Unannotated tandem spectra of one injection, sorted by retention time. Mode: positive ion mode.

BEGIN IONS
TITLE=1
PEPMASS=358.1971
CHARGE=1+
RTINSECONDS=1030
69.916 740
84.037 65
85.965 371
132.073 140
180.978 777
182.969 77
208.997 467
215.088 54
229.155 288
245.049 999
END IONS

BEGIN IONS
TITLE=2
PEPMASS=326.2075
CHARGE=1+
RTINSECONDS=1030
86.005 99
98.021 44
116.035 150
183.052 195
211.098 46
213.099 999
END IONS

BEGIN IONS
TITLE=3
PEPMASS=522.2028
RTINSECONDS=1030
97.055 205
126.926 592
145.014 999
162.862 318
200.179 118
262.763 228
271.004 87
355.134 77
400.916 130
419.017 297
END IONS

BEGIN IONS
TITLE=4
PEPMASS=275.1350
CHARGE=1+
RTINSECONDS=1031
69.968 543
112.022 358
116.069 379
140.007 244
158.040 334
175.067 999
196.995 368
197.922 396
212.190 253
216.062 384
END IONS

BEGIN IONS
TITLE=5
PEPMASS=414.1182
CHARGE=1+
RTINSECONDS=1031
69.973 134
252.122 138
253.986 999
266.070 121
294.090 172
295.958 260
307.992 243
310.090 298
338.084 138
368.084 339
END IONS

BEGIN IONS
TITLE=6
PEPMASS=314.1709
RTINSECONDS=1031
69.903 699
91.005 747
92.026 420
116.091 97
148.903 544
149.959 362
152.913 99
170.990 459
213.069 999
214.896 108
END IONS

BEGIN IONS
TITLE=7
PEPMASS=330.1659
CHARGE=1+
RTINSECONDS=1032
94.993 999
227.086 226
286.096 440
END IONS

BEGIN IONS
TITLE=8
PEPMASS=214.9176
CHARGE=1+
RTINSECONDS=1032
73.970 999
81.018 484
84.982 473
90.989 329
94.988 497
109.096 639
122.988 540
137.004 463
139.145 837
183.050 343
END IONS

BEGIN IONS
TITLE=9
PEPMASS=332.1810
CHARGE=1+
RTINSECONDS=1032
85.977 908
94.994 434
96.018 236
102.028 174
128.932 348
196.997 999
215.076 696
229.029 506
256.010 162
288.180 462
END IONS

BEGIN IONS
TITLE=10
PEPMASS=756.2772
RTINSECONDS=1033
84.882 822
96.895 169
126.882 999
144.880 801
146.012 55
162.827 109
193.108 54
222.982 95
271.179 111
289.047 64
END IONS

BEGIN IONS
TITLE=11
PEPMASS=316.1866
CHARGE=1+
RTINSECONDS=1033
69.910 221
71.980 44
86.013 180
86.979 51
116.024 845
127.975 49
157.022 41
173.042 999
188.046 96
299.141 45
END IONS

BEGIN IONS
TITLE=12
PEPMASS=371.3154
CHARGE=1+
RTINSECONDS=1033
90.970 208
101.030 816
110.911 743
128.990 999
143.107 164
146.957 513
213.073 228
263.255 147
284.892 317
339.041 182
END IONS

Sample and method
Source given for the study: grassland soil
Mass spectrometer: Orbitrap Fusion
Preparation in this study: Soil extracted with water; analysed by LC-MS on an Orbitrap Fusion.
Study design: Water extract of grassland soil from a prairie biological station was analysed by LC-MS as a tutorial dataset.
Method: Orbitrap Fusion
Extract: water
Material: soil
Setting: prairie grassland
Study: Konza Prairie soil LCMS analysis
